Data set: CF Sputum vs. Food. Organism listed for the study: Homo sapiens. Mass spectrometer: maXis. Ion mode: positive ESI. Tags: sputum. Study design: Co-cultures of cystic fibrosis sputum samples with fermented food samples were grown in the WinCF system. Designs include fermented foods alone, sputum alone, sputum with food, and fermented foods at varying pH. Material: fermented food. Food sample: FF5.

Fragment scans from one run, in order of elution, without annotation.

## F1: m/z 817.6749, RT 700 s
Mass	Abund
142.9984	6
184.0723	100
185.0802	15
227.2014	11
284.2611	6
292.1950	6
629.5609	7
674.6284	8
814.6288	8
817.6675	7

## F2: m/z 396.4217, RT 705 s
Mass	Abund
107.0864	13
119.9933	12
134.0913	13
144.1441	14
172.1694	12
173.1290	22
214.2169	34
252.1479	13
327.3527	13
396.4208	100

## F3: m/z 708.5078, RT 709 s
Mass	Abund
101.0659	36
184.0695	24
495.2725	32
551.3209	74
552.3354	45
607.3893	100
608.3972	25
663.4547	84
664.4531	22
706.4721	29

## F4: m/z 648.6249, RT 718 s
Mass	Abund
252.2674	12
256.1556	6
264.2675	100
265.2715	12
282.2747	34
283.2825	10
613.6208	8
630.6138	14
645.4434	6
646.6079	7

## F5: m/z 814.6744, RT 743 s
Mass	Abund
184.0724	100
185.0759	7
186.0786	8
207.9963	7
264.2691	20
616.6044	21
634.6299	14
673.6211	7
675.5127	7
810.5980	6

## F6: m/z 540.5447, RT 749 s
Mass	Abund
264.2690	100
265.2722	65
282.3180	49
284.2936	16
492.5545	17
520.5819	27
537.2355	15
538.5296	16
538.5927	73
540.5455	50

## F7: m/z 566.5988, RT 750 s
Mass	Abund
87.0503	70
95.0831	75
101.0701	71
256.2645	61
264.2677	100
310.3107	79
522.5602	88
564.5190	63
564.6041	72
566.6044	96

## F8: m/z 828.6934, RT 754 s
Mass	Abund
184.0736	100
252.2768	27
264.2672	69
265.2768	20
282.2744	19
630.6200	57
631.6209	35
810.6782	49
825.6216	24
826.6214	23

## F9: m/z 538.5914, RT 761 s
Mass	Abund
122.0728	11
264.2690	100
265.2706	31
282.2801	24
282.3139	20
286.3073	11
336.3554	13
492.5622	14
536.6158	61
538.5948	85

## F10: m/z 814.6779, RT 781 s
Mass	Abund
184.0734	100
185.0730	11
207.9964	15
264.2675	32
282.2811	10
604.5983	12
616.5986	38
634.6091	26
635.6132	12
797.6604	17

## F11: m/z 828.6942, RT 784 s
Mass	Abund
184.0749	100
185.0772	23
264.2681	18
283.0161	18
618.6178	21
630.6187	32
631.6258	26
645.4934	22
648.6274	32
769.4817	33

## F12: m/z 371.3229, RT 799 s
Mass	Abund
95.0782	12
109.1013	18
124.0850	30
140.9967	12
213.0614	14
213.1078	12
268.2635	100
269.2664	18
272.1530	14
324.3230	15
